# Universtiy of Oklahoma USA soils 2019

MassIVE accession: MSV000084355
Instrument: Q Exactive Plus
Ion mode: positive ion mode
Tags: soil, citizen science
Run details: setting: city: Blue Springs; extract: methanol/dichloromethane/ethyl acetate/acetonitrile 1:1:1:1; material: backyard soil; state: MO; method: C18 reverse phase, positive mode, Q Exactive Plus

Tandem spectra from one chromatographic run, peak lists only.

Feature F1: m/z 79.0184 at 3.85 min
(51.187,5)
(53.412,6)
(56.966,26)
(58.186,5)
(61.011,23)
(63.998,59)
(65.142,6)
(71.304,10)
(79.022,100)

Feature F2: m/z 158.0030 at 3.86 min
(56.965,5)
(78.998,24)
(97.008,69)
(106.992,58)
(120.024,5)
(125.003,100)
(130.008,9)
(148.018,8)
(158.003,4)

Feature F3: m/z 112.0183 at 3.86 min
(56.966,45)
(59.931,4)
(61.040,19)
(68.008,30)
(77.013,100)
(86.018,20)
(88.005,8)
(89.002,78)
(98.008,55)

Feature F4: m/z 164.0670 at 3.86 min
(56.966,4)
(82.014,15)
(84.960,3)
(100.025,100)
(117.966,7)
(118.035,24)
(123.040,15)
(139.982,3)
(140.029,6)
(140.982,13)
(141.025,42)

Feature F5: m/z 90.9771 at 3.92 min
(56.965,100)
(73.085,6)
(79.018,15)
(88.024,8)

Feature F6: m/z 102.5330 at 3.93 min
(56.965,100)
(70.013,12)
(79.018,43)
(88.023,18)

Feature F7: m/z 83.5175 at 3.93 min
(56.050,100)
(74.826,16)

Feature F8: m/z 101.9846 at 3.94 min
(56.965,100)
(70.013,12)
(79.018,51)
(88.023,22)

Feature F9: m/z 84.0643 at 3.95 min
(56.050,100)

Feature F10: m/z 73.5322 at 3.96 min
(56.050,100)
(57.034,34)
(57.071,5)
(67.947,4)

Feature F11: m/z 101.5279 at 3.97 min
(56.965,100)
(70.013,18)
(79.018,55)
(88.023,16)

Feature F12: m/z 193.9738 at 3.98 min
(58.066,28)
(107.049,17)
(135.044,100)

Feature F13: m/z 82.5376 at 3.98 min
(55.055,48)
(56.965,100)
(58.928,20)
(71.030,86)
(80.035,32)

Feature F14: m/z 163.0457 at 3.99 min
(80.945,18)
(84.960,7)
(98.956,5)
(116.966,30)
(122.019,8)
(138.034,7)
(139.982,52)
(140.030,100)
(163.046,54)

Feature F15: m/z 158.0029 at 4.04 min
(56.965,6)
(78.998,20)
(97.008,66)
(106.992,60)
(112.112,4)
(120.024,6)
(125.003,100)
(130.008,11)
(148.018,11)

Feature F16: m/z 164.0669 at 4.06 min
(82.014,17)
(100.025,100)
(117.966,3)
(118.035,20)
(123.040,16)
(139.982,3)
(140.030,8)
(140.982,9)
(141.025,42)
(141.051,3)
(164.070,5)

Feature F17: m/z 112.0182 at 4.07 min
(50.035,4)
(56.966,50)
(61.040,21)
(68.008,43)
(70.066,6)
(70.942,5)
(77.013,100)
(84.081,4)
(86.018,21)
(88.004,6)
(89.002,84)
(91.024,5)
(98.007,60)

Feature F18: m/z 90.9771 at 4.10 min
(56.965,100)
(73.085,7)
(77.013,3)
(79.018,16)
(88.023,7)

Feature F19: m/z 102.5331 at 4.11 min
(56.965,100)
(70.013,10)
(79.018,43)
(88.024,22)

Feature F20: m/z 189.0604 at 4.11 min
(56.965,39)
(83.061,5)
(84.960,100)
(88.953,73)
(102.971,9)
(106.964,9)
(114.971,9)
(125.986,5)
(129.979,7)
(133.989,20)
(134.864,6)
(137.987,9)
(142.994,28)
(143.997,6)
(147.990,6)
(148.018,10)
(165.006,9)
(183.017,7)

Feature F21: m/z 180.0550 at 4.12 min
(54.035,6)
(56.965,100)
(97.992,30)
(116.002,15)
(139.018,3)
(156.974,3)
(174.985,22)

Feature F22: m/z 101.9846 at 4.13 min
(56.965,100)
(70.013,14)
(79.018,54)
(88.024,24)

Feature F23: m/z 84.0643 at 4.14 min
(56.050,100)
(67.055,4)

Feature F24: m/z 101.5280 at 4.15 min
(56.965,100)
(70.013,21)
(79.018,56)
(88.024,16)

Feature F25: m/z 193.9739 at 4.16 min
(58.066,26)
(107.049,17)
(135.044,100)

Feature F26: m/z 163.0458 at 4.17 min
(80.946,11)
(84.960,6)
(98.956,4)
(116.966,22)
(117.070,4)
(122.019,7)
(138.034,7)
(139.982,38)
(140.030,100)
(145.065,4)
(163.046,48)

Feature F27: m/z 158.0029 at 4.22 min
(56.965,5)
(78.997,21)
(97.008,67)
(106.992,57)
(112.076,4)
(112.112,4)
(120.024,7)
(125.003,100)
(130.008,12)
(148.018,11)

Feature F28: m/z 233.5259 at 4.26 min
(56.965,25)
(84.960,27)
(84.997,16)
(103.007,52)
(107.976,9)
(121.017,26)
(125.986,17)
(143.997,11)
(144.033,5)
(170.012,25)
(188.023,100)
(193.029,5)
(206.033,20)
(210.951,14)
(211.038,23)
(228.961,6)

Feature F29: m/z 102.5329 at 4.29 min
(56.965,100)
(70.013,12)
(79.018,43)
(88.024,18)

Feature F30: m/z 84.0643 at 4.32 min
(56.050,100)

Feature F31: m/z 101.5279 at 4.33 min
(56.965,100)
(70.013,19)
(79.018,55)
(88.024,16)

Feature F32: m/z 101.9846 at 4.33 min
(56.965,100)
(70.013,14)
(79.018,52)
(88.024,25)

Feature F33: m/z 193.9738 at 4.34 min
(58.066,25)
(107.049,18)
(135.044,100)

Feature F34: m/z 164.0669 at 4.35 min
(82.014,17)
(100.025,100)
(117.966,3)
(118.035,22)
(123.040,17)
(140.030,7)
(140.982,8)
(141.025,35)
(164.069,5)

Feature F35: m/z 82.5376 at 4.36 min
(55.055,29)
(56.965,100)
(71.030,37)

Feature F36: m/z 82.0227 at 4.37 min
(56.965,100)

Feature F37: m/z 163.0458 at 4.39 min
(80.945,11)
(84.960,7)
(98.956,3)
(105.034,9)
(116.966,17)
(122.019,8)
(138.034,8)
(139.982,34)
(140.030,100)
(163.046,49)

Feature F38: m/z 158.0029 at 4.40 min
(56.965,5)
(78.998,23)
(97.008,61)
(106.992,54)
(112.076,4)
(112.112,5)
(120.024,8)
(125.002,100)
(130.008,12)
(130.086,5)
(148.018,12)

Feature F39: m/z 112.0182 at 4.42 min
(53.050,6)
(56.965,57)
(61.040,13)
(68.008,48)
(77.013,84)
(86.018,25)
(89.002,100)
(98.007,43)

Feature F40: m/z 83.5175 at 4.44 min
(52.343,13)
(54.851,12)
(56.050,100)
(57.139,13)

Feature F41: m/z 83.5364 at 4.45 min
(53.518,14)
(56.050,100)
(72.809,20)
(74.750,17)
(78.246,15)

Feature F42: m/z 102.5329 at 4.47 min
(56.965,100)
(70.013,13)
(79.018,41)
(88.024,22)

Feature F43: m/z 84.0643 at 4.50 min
(56.050,100)
(67.055,4)
(69.058,3)

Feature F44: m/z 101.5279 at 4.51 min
(56.965,100)
(70.013,18)
(79.018,54)
(88.024,15)

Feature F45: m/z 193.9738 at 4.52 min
(58.066,25)
(107.049,20)
(135.044,100)

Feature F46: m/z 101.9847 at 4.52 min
(56.965,100)
(70.013,15)
(79.018,53)
(88.024,25)

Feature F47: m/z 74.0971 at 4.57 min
(56.050,18)
(57.034,7)
(57.071,2)
(74.097,100)

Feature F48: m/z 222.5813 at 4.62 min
(54.035,11)
(56.965,29)
(84.997,5)
(103.007,16)
(121.017,7)
(158.970,7)
(163.018,7)
(170.012,6)
(171.992,4)
(174.985,4)
(176.980,100)
(181.986,10)
(182.011,4)
(184.028,9)
(188.023,17)
(194.991,13)
(199.996,78)
(202.039,19)

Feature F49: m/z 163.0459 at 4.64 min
(56.965,5)
(80.946,9)
(84.960,5)
(105.034,4)
(116.966,13)
(122.019,8)
(138.034,7)
(139.982,27)
(140.030,100)
(163.046,57)

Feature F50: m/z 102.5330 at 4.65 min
(56.965,100)
(70.013,13)
(79.018,46)
(88.024,20)

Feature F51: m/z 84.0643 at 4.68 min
(56.050,100)

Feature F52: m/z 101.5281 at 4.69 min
(56.965,100)
(70.013,18)
(79.018,52)
(88.023,16)

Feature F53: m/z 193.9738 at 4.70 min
(58.066,25)
(100.025,5)
(107.049,18)
(135.044,100)

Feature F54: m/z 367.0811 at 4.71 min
(56.965,22)
(84.960,100)
(102.971,14)
(103.007,13)
(121.017,5)
(125.986,5)
(140.002,5)
(158.013,5)
(184.028,6)
(188.023,5)
(191.013,25)
(202.038,16)
(209.023,21)
(210.007,10)
(228.018,12)
(235.038,7)
(263.033,10)
(367.080,48)

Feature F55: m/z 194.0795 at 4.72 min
(58.066,25)
(100.025,7)
(107.049,19)
(112.024,3)
(135.044,100)

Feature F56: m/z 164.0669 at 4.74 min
(56.966,14)
(82.014,14)
(100.025,100)
(118.035,24)
(123.040,21)
(140.030,7)
(140.982,9)
(141.024,30)
(141.051,4)

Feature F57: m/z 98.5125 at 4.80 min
(56.965,100)

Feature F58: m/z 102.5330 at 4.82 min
(56.965,100)
(70.013,10)
(79.018,43)
(88.023,19)

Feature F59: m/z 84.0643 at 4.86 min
(56.050,100)

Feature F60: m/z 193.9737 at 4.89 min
(58.066,25)
(107.049,17)
(135.044,100)

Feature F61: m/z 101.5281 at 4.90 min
(56.965,100)
(70.013,18)
(79.018,53)
(88.024,16)

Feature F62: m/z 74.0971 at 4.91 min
(56.050,17)
(57.034,6)
(57.071,2)
(70.429,1)
(74.097,100)

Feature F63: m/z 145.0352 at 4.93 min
(60.987,5)
(78.998,6)
(97.008,10)
(104.009,5)
(121.966,4)
(122.019,100)
(145.035,12)

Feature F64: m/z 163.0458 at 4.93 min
(80.946,8)
(84.960,5)
(105.033,4)
(116.966,12)
(122.019,6)
(138.034,7)
(139.982,23)
(140.030,100)
(163.046,58)

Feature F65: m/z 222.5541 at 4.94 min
(54.035,5)
(56.965,22)
(97.992,6)
(103.007,6)
(158.970,7)
(171.992,4)
(174.985,6)
(176.980,100)
(181.986,8)
(184.028,5)
(188.023,7)
(194.991,15)
(199.996,80)
(202.039,7)

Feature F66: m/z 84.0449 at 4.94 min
(56.050,22)
(84.045,100)

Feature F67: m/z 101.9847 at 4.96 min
(56.965,100)
(70.013,15)
(79.018,50)
(88.024,20)

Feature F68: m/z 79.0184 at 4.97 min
(61.011,13)
(62.019,7)
(62.892,5)
(63.449,6)
(63.998,56)
(69.841,6)
(71.033,13)
(76.515,5)
(79.022,100)

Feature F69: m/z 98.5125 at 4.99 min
(56.965,100)

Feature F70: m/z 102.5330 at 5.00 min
(56.965,100)
(70.013,11)
(79.018,36)
(88.023,21)

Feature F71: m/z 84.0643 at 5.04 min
(55.055,3)
(56.050,100)

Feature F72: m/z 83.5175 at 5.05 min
(56.050,100)
(64.557,19)
(72.299,30)

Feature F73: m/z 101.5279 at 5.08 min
(56.965,100)
(70.013,18)
(79.018,53)
(88.024,16)

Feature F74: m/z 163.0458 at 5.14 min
(56.965,4)
(57.071,4)
(80.946,8)
(84.960,7)
(105.033,5)
(116.966,11)
(120.057,3)
(122.019,7)
(129.062,6)
(138.034,8)
(139.982,23)
(140.030,100)
(163.046,62)
